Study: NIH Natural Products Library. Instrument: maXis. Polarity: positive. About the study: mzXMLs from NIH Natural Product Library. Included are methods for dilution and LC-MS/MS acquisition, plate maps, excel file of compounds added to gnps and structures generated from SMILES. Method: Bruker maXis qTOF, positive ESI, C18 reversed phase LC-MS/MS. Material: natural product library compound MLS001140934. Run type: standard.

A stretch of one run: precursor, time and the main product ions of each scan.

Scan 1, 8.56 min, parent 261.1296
mz|intensity
139.0508|40
139.0860|37
163.0816|51
227.0656|43
231.1053|22
233.1097|37
233.1370|33
244.0877|14
247.1269|100
249.1386|50
249.9184|29
258.1246|41

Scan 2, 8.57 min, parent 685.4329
mz|intensity
160.1082|1
188.1404|2
190.1579|1
216.1365|2
243.9454|2
244.1386|1
245.1322|1
263.1234|2
290.1353|2
308.1530|1
400.2393|2
404.2003|3
516.3365|2
519.3650|2
576.3548|2
626.4410|2
628.4570|4
628.5018|1
629.4587|1
682.4885|2
683.5076|1
685.4360|100

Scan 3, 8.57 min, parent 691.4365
mz|intensity
177.0934|14
205.0858|53
223.1001|17
225.0757|10
233.0841|10
251.0931|100
252.0950|27
262.1325|9
308.1468|11
516.3256|12
517.3402|10
605.4051|9
610.4652|13
628.4543|21
629.4510|13
631.4196|18
632.4457|16
633.4215|12
653.3120|13
688.4700|58
689.4750|42
691.4376|48

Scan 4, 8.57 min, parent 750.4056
mz|intensity
185.9410|6
205.0850|5
226.9489|7
251.0905|13
331.1429|8
342.8511|5
521.2205|6
631.4406|6
653.3266|11
655.3087|6
685.4354|9
693.3553|23
694.3482|12
695.3469|15
696.3415|9
696.3488|5
709.3817|100
709.5326|6
710.3864|46
711.3826|54
712.3881|25
713.3812|7

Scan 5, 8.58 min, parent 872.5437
mz|intensity
179.0766|15
213.1366|23
226.9501|18
280.1689|32
298.1818|16
316.1914|29
326.1781|34
344.1878|20
345.1787|19
354.1673|21
372.1811|21
390.1899|19
528.2675|14
580.3724|16
752.5042|27
753.4813|17
753.5273|15
812.5198|34
813.5635|22
814.5362|15
870.6025|14
872.5477|100

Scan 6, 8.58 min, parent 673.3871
mz|intensity
107.9885|13
150.9352|15
161.0577|29
179.0732|34
189.0542|27
197.9709|13
207.0630|28
225.0703|34
226.9462|24
237.1129|15
284.2723|20
433.2572|15
443.3094|14
493.2869|41
537.4009|16
545.3817|62
555.7652|13
589.4191|14
605.4025|100
606.4140|44
607.4135|21
670.5972|13

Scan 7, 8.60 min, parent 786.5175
mz|intensity
106.0648|8
122.0665|7
122.0964|100
123.0918|33
124.0836|10
125.9071|6
158.9594|6
254.1560|12
256.1398|8
273.1567|6
282.1490|7
300.1561|14
318.1676|10
329.1601|6
346.1651|18
364.1743|7
439.2069|10
496.2714|7
666.4723|7
726.4886|19
727.5007|10
786.5168|45

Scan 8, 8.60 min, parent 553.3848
mz|intensity
107.9637|8
129.9842|8
158.9586|9
230.9383|9
242.9285|7
242.9596|9
284.2524|8
298.3635|7
299.3537|7
311.2874|8
348.1862|8
463.2415|7
480.2909|8
487.2382|8
518.8306|9
519.3747|8
550.6328|31
551.3417|15
551.3847|10
551.4601|8
551.6328|22
553.3904|100

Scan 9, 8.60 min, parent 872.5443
mz|intensity
213.1382|19
214.1390|25
265.9709|17
282.1823|17
308.1656|35
314.1630|15
326.1714|38
334.1581|15
344.1874|24
372.1770|25
373.1859|18
390.1935|29
390.2299|16
408.2061|19
430.9178|14
508.1327|14
545.3653|15
640.3839|22
812.5373|15
812.5607|17
814.5594|19
872.5520|100

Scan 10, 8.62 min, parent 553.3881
mz|intensity
111.0396|6
158.9565|6
196.0040|6
197.9678|6
242.8753|6
262.9745|7
285.8176|6
297.3350|8
298.3476|7
304.1935|6
314.1885|6
341.0398|7
448.4908|7
482.8187|6
531.0366|7
550.6271|26
550.8859|6
551.0540|6
551.3621|13
551.6302|11
551.7364|6
553.3890|100

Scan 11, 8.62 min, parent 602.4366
mz|intensity
105.0672|7
133.0660|13
161.0589|19
179.0690|24
197.0781|9
207.0664|28
208.0641|9
225.0755|79
226.0803|11
281.1326|14
293.1788|7
321.1290|17
376.1725|11
433.2529|16
488.2996|12
489.2986|7
490.3170|22
493.2771|27
545.3804|38
546.3826|9
600.4230|23
602.4365|100

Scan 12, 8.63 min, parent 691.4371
mz|intensity
173.0865|19
187.0742|16
205.0866|53
226.9434|20
233.0831|17
251.0921|38
252.1014|18
256.1596|20
263.1424|14
269.0982|29
576.3557|14
628.4492|22
628.5142|18
629.4604|14
631.4113|24
632.4457|22
675.1394|14
687.4445|39
688.4573|100
689.4595|42
689.5170|21
691.4413|48

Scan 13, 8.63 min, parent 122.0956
mz|intensity
96.0655|40
106.0647|49
107.0733|100
108.0795|40
120.0799|27

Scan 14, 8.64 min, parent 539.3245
mz|intensity
129.9872|5
235.0488|5
385.1448|6
441.2144|41
442.2231|5
497.2792|100
498.2805|35
499.2832|6
516.2848|4
537.3275|6
537.3925|12
539.3228|6

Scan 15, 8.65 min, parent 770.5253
mz|intensity
108.0795|100
109.0757|31
110.0727|15
143.0806|9
158.9646|9
226.9512|12
317.2213|13
343.2007|9
361.2354|16
362.0929|9
388.2511|20
421.2531|16
439.1998|15
495.2638|26
551.3236|16
607.3906|12
661.1923|10
685.4153|12
686.4485|10
687.4570|10
700.4716|10
768.5200|12

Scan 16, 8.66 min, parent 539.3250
mz|intensity
125.0396|4
129.9872|6
184.8797|4
385.1536|4
441.2161|24
442.2168|8
497.2796|100
498.2801|34
499.2831|10
537.3228|6
537.3917|8
537.3994|5
539.3208|7

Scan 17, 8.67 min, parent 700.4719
mz|intensity
158.9659|9
200.1435|8
201.1274|12
226.9517|15
228.1353|14
229.1208|9
246.1477|12
256.1332|16
261.1098|10
274.1450|15
292.1474|8
302.1454|11
320.1465|37
321.1534|18
376.2195|7
416.2032|17
528.3273|31
529.3320|17
588.3479|16
640.4527|14
641.4600|18
700.4722|100

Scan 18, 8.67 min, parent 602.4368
mz|intensity
123.0777|20
154.0663|19
163.0757|17
177.0897|34
209.0862|18
225.0736|42
225.1043|22
226.0789|30
264.9212|19
283.2628|19
321.1324|22
322.1695|22
344.9952|18
433.2519|23
488.2962|27
490.3137|48
491.3153|41
493.2812|31
545.3810|70
546.3741|26
600.4165|42
602.4373|100

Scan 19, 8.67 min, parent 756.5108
mz|intensity
122.1212|19
176.0397|15
226.9518|23
229.0935|17
243.9498|20
248.1269|14
282.8777|15
302.1386|16
320.1482|28
352.7986|17
362.9342|16
433.3208|15
495.2723|24
544.3468|16
620.8536|15
644.4078|26
685.4300|100
686.4397|80
687.4407|36
699.9490|15
712.3798|22
754.8098|18

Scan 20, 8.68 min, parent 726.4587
mz|intensity
685.4350|100
686.4378|40
687.4379|12

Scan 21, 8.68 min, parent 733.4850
mz|intensity
109.0665|22
158.1145|17
159.0770|17
225.7379|17
226.9500|26
265.9589|26
279.0887|35
370.8639|21
402.2532|18
449.2167|20
470.3445|19
495.2560|22
495.2715|29
496.2704|22
551.3206|27
561.3422|36
607.3790|21
663.4402|17
673.4847|40
688.4490|44
725.0452|18
733.4901|100

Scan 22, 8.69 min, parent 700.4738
mz|intensity
202.1261|9
226.9507|19
228.1370|39
246.1479|18
256.1326|36
274.1403|27
275.1434|13
284.1269|9
292.1529|14
302.1358|24
317.1711|9
320.1479|39
321.1508|15
342.1340|8
416.2030|34
417.2086|19
528.3290|52
529.3297|18
588.3513|19
640.4530|33
641.4477|18
700.4711|100

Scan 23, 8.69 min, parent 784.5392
mz|intensity
107.0706|4
122.0960|100
123.0944|14
124.0854|11
495.2632|6

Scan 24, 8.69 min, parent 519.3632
mz|intensity
172.1132|7
182.1383|6
184.8877|8
221.0428|6
238.0565|6
260.0895|6
277.1030|10
295.1130|11
296.1153|7
333.3162|6
352.1918|6
405.2470|6
407.2382|58
408.2400|18
435.3640|6
463.2878|11
508.7580|7
512.3377|6
517.3549|10
517.3639|8
517.4431|9
519.3606|100

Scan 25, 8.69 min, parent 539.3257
mz|intensity
122.0987|25
221.1848|28
226.9467|25
235.0352|24
267.1179|24
282.0503|28
287.0427|27
299.1866|24
328.9467|39
345.9853|26
355.1075|32
421.2443|29
441.2312|25
442.1888|24
443.2232|28
497.2799|100
504.1132|24
504.3054|24
537.2814|25
537.3367|55
537.4011|75
537.4829|26

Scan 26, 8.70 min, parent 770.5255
mz|intensity
108.0791|100
109.0770|36
110.0753|10
122.0944|8
158.9652|12
216.1081|9
226.9490|10
332.1747|8
345.2198|14
389.1863|9
389.2111|8
391.7466|7
438.2950|10
438.7875|9
477.3242|9
580.0167|8
607.3714|12
685.4330|16
686.4254|10
700.4721|13
727.3378|9
770.5270|8

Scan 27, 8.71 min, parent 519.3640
mz|intensity
185.1846|3
232.9965|4
240.7679|3
241.2129|3
279.2377|3
295.1153|7
318.1245|3
320.2794|3
333.1639|3
333.2708|3
381.0331|3
389.3023|3
407.2415|42
408.0889|4
408.2445|16
463.3066|5
472.8737|3
498.1011|3
498.7810|3
502.4059|3
517.3722|8
519.3666|100

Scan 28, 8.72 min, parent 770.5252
mz|intensity
108.0803|100
109.0771|29
164.9853|8
226.9520|20
248.1931|7
276.1137|7
317.2447|6
332.1857|9
341.1544|7
345.2126|17
357.2807|6
383.2508|8
388.2455|8
395.1084|6
495.2583|7
553.3468|6
663.4727|7
685.4325|10
686.4250|10
700.4668|8
701.4442|8
767.5008|8

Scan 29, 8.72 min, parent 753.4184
mz|intensity
95.0574|9
129.9819|10
274.1493|9
297.3047|9
299.0747|9
320.1470|10
346.7762|10
451.2059|11
474.2901|10
639.1633|9
648.9016|9
685.4367|100
686.4370|45
687.4389|10
688.4325|10
693.3633|11
694.3463|11
709.3862|29
711.3815|41
712.3997|18
713.3940|13
750.5300|20

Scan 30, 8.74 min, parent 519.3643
mz|intensity
207.2232|4
215.1247|5
216.2208|5
232.9482|4
236.9876|5
238.1442|4
277.1003|7
295.1142|15
333.1696|5
345.2883|5
366.6721|4
407.2436|64
408.2448|12
409.2520|6
443.5112|5
455.3041|4
465.8201|5
512.5845|4
516.3994|5
517.1278|6
517.3683|10
519.3643|100

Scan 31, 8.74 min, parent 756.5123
mz|intensity
95.0658|11
216.9193|12
218.1568|11
222.0842|9
236.1274|9
289.9384|11
320.1405|10
321.1469|10
360.1423|9
422.7968|11
423.2840|10
472.2766|15
493.6785|9
551.3341|15
608.4110|9
645.4291|10
685.4383|100
686.4390|58
687.4563|28
688.4455|20
753.6204|11
754.4637|12

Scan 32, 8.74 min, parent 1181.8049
mz|intensity
124.9977|6
226.9553|6
333.7874|4
348.6807|5
380.2880|4
407.2450|11
408.2462|6
447.9570|4
519.3665|100
519.4556|5
520.3705|38
521.3842|8
629.0951|4
669.4307|4
685.4377|9
686.4464|6
687.4277|4

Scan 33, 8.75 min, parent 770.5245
mz|intensity
95.1240|7
101.8748|5
104.1088|7
108.0072|6
108.0806|100
109.0768|41
110.0843|6
175.9584|6
197.9796|5
226.9451|12
263.1593|5
289.1087|6
347.2290|9
360.1461|6
362.9340|6
425.1697|7
495.2670|8
583.4098|6
608.3800|5
685.4402|29
686.4357|14
700.4812|10

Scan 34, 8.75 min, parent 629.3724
mz|intensity
100.1126|11
101.0608|13
155.1656|11
161.0163|12
181.0506|11
235.0551|15
244.1650|13
269.2253|14
281.0570|15
369.2492|14
385.1396|11
420.3111|14
504.6575|12
519.3616|11
547.4175|11
555.8787|11
589.0673|11
598.3940|12
607.7239|20
626.3226|12
627.4139|13
629.3720|100

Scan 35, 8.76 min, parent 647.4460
mz|intensity
139.0738|6
179.0979|6
226.9509|7
242.9273|8
293.0677|6
294.1693|7
309.1888|6
314.9516|6
339.1794|6
395.4289|6
405.1854|6
423.2056|14
535.3211|33
536.3341|9
561.3893|15
570.3395|9
624.3258|6
634.1563|6
642.3978|6
644.4550|6
645.4914|11
647.4470|100

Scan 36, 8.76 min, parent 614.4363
mz|intensity
174.9431|6
207.1283|6
208.8880|6
229.2595|6
239.1092|6
255.2418|6
268.0048|6
283.2625|6
372.1853|13
390.1890|22
475.8170|7
491.2617|5
502.3152|40
502.4147|6
502.8074|5
503.3170|12
503.7093|6
558.4194|5
559.3793|6
611.3751|8
612.4349|9
614.4403|100

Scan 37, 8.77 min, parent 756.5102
mz|intensity
123.1066|12
141.0525|12
196.0963|13
226.9492|23
277.1396|11
302.1424|12
340.1771|11
439.1829|12
472.2704|14
495.2589|14
517.3080|11
585.3929|13
672.4127|12
673.4561|19
685.4359|100
686.0341|12
686.4323|66
687.4445|31
688.4438|13
689.4529|12
711.3823|14
712.4036|25

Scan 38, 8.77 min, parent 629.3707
mz|intensity
118.0754|35
135.0428|29
149.0655|34
225.0807|30
313.1966|31
320.7782|29
336.2314|36
344.0536|33
347.1914|30
357.1527|28
371.2401|30
392.1270|47
399.1859|30
456.1702|36
491.3367|36
527.7677|34
543.3681|33
609.3923|30
627.4468|30
627.4877|33
627.8417|43
629.3691|100

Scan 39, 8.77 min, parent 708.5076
mz|intensity
120.0430|19
129.9841|18
147.1181|30
193.1087|19
221.1120|22
282.0251|18
371.1573|29
383.1433|87
384.1484|20
439.2070|80
440.2051|19
495.2716|100
496.2670|42
551.3275|46
552.3245|18
607.3922|57
608.3799|24
663.4549|41
672.9083|21
677.4905|19
705.4738|51
706.9973|20

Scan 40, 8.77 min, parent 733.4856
mz|intensity
151.0673|21
175.1353|24
223.1113|22
226.9374|29
233.0907|23
327.1044|24
337.0963|28
439.2054|22
449.2058|53
458.3322|21
495.2648|25
551.3316|46
561.3431|46
607.3810|28
621.3387|26
622.3849|30
663.4484|27
688.4512|25
689.4641|22
720.4071|22
731.6638|21
733.4838|100

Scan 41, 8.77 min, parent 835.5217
mz|intensity
107.0741|7
140.8493|6
151.9811|7
158.9693|14
172.1105|29
173.0778|100
173.1864|7
174.0798|12
174.1317|23
175.0919|7
175.1235|38
176.1436|22
226.9556|22
269.1497|7
362.9271|9
467.8104|7
502.7449|6
607.4161|7
685.4229|8
685.4720|9
686.4484|8
725.5232|7

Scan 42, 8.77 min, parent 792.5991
mz|intensity
113.1259|12
123.1485|11
124.0917|11
128.1390|10
130.1585|100
131.1602|15
132.1008|10
134.0968|27
216.9205|10
226.9552|10
303.1500|9
346.1612|10
423.2710|10
455.2440|11
463.2765|12
552.4061|12
640.4370|14
663.4521|13
685.4385|19
686.4198|12
789.5052|10
789.5492|12

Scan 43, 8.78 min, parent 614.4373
mz|intensity
100.8604|4
107.9696|4
134.0337|4
135.0009|4
223.1703|4
291.3218|5
316.1076|4
319.2785|4
345.8828|5
372.1751|7
390.1109|4
390.1861|21
390.2563|4
391.1909|11
426.3016|4
479.2956|4
502.3144|55
503.3155|19
504.3107|6
611.9044|4
612.8895|4
614.4392|100

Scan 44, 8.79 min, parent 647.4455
mz|intensity
106.9524|12
158.9665|8
176.0845|8
242.9567|14
271.1709|9
292.8695|9
293.0603|9
294.0766|8
423.1961|13
424.2125|9
437.1863|8
451.0697|9
491.7152|9
503.3420|8
514.5989|9
517.3120|10
535.3306|21
536.3142|26
537.3237|11
644.3856|11
645.4876|18
647.4494|100

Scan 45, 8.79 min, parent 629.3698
mz|intensity
115.0816|21
158.9665|25
173.0236|22
223.0543|24
277.0927|22
358.1495|21
371.1780|21
404.0672|21
444.7638|22
521.2964|21
530.3486|26
560.1269|24
563.3677|29
591.3330|25
592.3498|27
622.7242|23
625.3842|25
625.9319|28
626.3627|28
626.4698|23
627.5029|36
629.3721|100

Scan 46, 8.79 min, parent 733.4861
mz|intensity
122.0972|37
158.9615|68
171.9702|39
187.0769|41
226.9518|59
279.0753|44
383.1396|38
430.9208|36
449.2096|78
561.3448|35
621.3699|38
622.3715|75
646.5751|38
647.4050|35
669.4277|47
673.4733|68
675.4510|45
688.4393|100
689.4333|53
690.4673|40
730.5003|58
731.6085|41

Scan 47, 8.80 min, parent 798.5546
mz|intensity
120.0776|6
121.0764|8
123.0842|6
130.1632|6
133.0769|7
134.0962|11
136.0221|9
136.1111|100
137.1099|36
139.0501|8
158.9628|6
212.9662|6
279.1306|8
439.2045|7
456.9092|6
468.2917|7
551.3254|9
552.3242|7
608.3597|10
756.4890|6
795.5283|18
796.5512|7

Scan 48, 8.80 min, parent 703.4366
mz|intensity
158.9647|49
184.8891|16
216.1469|16
226.9499|100
321.1519|22
322.7769|16
361.2335|26
371.1665|23
383.1370|23
432.2357|16
434.8880|17
439.2154|24
495.2567|22
515.0641|20
529.3499|19
547.4016|18
590.3863|17
663.4494|26
701.2813|17
701.4111|49
701.5020|50
701.6187|18

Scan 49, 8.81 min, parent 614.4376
mz|intensity
128.9534|4
158.9623|4
255.2277|4
255.2564|4
354.6662|4
372.1772|10
390.1847|14
391.1930|5
440.0332|4
446.2362|4
447.2647|4
502.3123|28
503.3194|12
504.3171|5
558.3759|4
577.3468|5
588.5821|5
611.4147|4
611.9042|4
611.9387|4
612.4853|4
614.4376|100

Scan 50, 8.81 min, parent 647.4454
mz|intensity
107.9613|6
180.0551|5
226.9636|6
241.9485|6
243.9400|5
249.1341|6
294.0556|5
315.1734|6
357.1368|5
391.2910|5
420.3228|6
423.1980|13
442.2948|5
498.0954|6
517.2826|8
517.3116|7
518.3224|8
535.3276|21
535.3761|6
536.3443|9
605.3417|6
647.4523|100

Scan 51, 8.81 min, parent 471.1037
mz|intensity
108.9272|9
116.0524|12
128.1455|12
132.9872|7
143.0686|9
157.1099|15
160.1204|9
172.1152|100
173.1205|9
174.1131|16
197.9789|12
202.9810|11
218.0736|9
248.0859|10
268.8325|9
286.2213|9
314.2201|9
334.1535|7
360.2127|10
426.3631|9
469.3897|10
471.1016|11

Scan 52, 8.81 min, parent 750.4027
mz|intensity
226.9546|29
333.0683|13
387.2117|12
403.1928|13
431.1520|13
493.5414|12
584.6340|12
633.4583|11
685.4334|65
686.4295|41
687.4561|16
693.3395|37
694.3462|13
695.3462|30
704.2305|11
709.3781|100
710.3867|95
711.3801|72
712.3745|15
713.3754|15
713.4099|15
736.4182|13

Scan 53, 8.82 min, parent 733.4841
mz|intensity
188.0936|27
198.2058|28
226.9518|51
251.0919|26
258.9136|26
265.9651|29
279.0913|26
329.2454|26
383.1545|33
412.7511|31
449.2162|51
552.3206|29
561.3218|41
562.3398|29
621.3611|31
673.4596|36
674.4747|61
675.4630|51
688.4169|41
688.4565|32
689.4564|43
733.4828|100

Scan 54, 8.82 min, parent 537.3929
mz|intensity
104.8591|28
116.0487|26
126.0229|25
129.9853|37
132.0616|40
153.0081|31
165.0922|35
184.8901|38
193.2023|26
197.1116|25
200.1158|29
230.9255|38
249.1812|31
273.8157|28
303.1424|26
334.1535|34
361.2712|27
497.2829|33
523.9600|27
533.4377|36
535.3618|36
537.3925|100

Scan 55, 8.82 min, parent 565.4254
mz|intensity
143.0471|11
146.0142|20
177.0153|17
200.9585|19
226.9524|34
235.1427|15
271.1479|11
294.9475|12
309.1496|20
310.3336|20
341.0579|15
345.9789|16
358.7824|19
458.3165|17
461.3444|13
519.1282|24
547.3408|12
562.4005|14
563.3704|94
563.4431|18
563.6038|12
565.4285|100

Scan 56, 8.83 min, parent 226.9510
mz|intensity
106.0653|45
113.1196|5
157.1028|38
158.0998|47
168.0080|44
170.0757|37
171.0999|34
175.2118|5
182.0883|41
183.0942|49
184.1054|41
185.0763|34
185.1035|51
195.0687|63
195.0790|52
195.1026|54
198.1102|49
209.1124|32
210.1145|100
211.1176|37
225.2062|48

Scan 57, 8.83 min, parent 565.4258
mz|intensity
122.8903|13
123.1375|18
134.9943|14
158.9640|38
179.0154|18
184.8922|18
226.9550|16
281.2969|14
282.8848|15
293.2143|14
317.0497|15
340.3608|13
397.1089|13
399.1183|16
435.8691|13
516.1906|13
562.3065|13
562.5738|19
563.1186|15
563.3730|100
563.8226|16
565.4279|87

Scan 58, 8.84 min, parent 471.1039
mz|intensity
114.1018|19
116.0505|33
128.1548|19
128.9469|13
129.9878|17
131.0756|16
134.0247|18
135.0012|17
158.9618|14
160.1107|14
172.1156|100
173.1146|28
184.0758|13
210.0720|16
226.9419|16
248.9211|15
286.0201|17
288.0363|16
307.0961|17
376.2578|17
437.8159|13
471.1014|15

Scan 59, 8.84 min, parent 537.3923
mz|intensity
107.9678|29
126.8961|26
129.9933|31
149.0898|26
158.0620|37
202.1628|26
226.9480|30
256.2693|32
259.1341|32
268.0929|27
318.7922|35
339.1794|38
359.0322|28
378.2913|35
379.3101|28
397.3151|35
445.5459|32
491.2751|27
502.3881|36
534.8190|41
535.3669|30
537.3968|100

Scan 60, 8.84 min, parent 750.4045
mz|intensity
226.9597|10
251.1462|6
315.0612|6
423.2506|5
653.3164|7
654.3230|6
655.2955|6
685.4312|27
686.4348|12
693.3412|20
693.3487|11
694.3401|6
695.3499|10
696.3528|6
696.3973|5
709.3822|100
710.3843|43
711.3821|56
711.6091|5
712.3887|18
713.3934|8
748.5229|5

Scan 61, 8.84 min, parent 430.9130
mz|intensity
95.0831|37
158.9622|97
188.8920|21
197.9766|26
213.1207|25
223.9088|4
226.9516|27
253.0486|42
271.1552|17
296.2040|26
306.1656|36
309.1224|25
311.2917|100
312.1498|22
312.2928|38
359.1303|22
403.2644|31
429.2748|31
429.3293|97

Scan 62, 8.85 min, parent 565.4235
mz|intensity
122.0951|11
158.9668|12
159.9749|12
170.9595|11
184.8927|12
214.9612|13
242.8542|13
365.1643|12
365.7007|11
368.0759|11
433.3053|11
460.4230|11
471.1877|11
495.3469|11
499.3106|13
519.2706|11
534.8149|11
535.8464|11
562.3588|14
562.3992|13
563.3775|89
565.4257|100

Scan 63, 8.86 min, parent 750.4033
mz|intensity
137.0907|5
151.0870|5
301.2336|6
315.0544|6
441.2869|5
448.2180|5
449.1456|7
637.2801|7
639.2918|5
653.3102|5
655.3286|6
685.4339|11
693.3467|26
694.3454|10
695.3593|17
696.3416|8
696.3932|5
709.3792|100
710.3820|39
711.3813|43
712.3853|18
713.3804|6
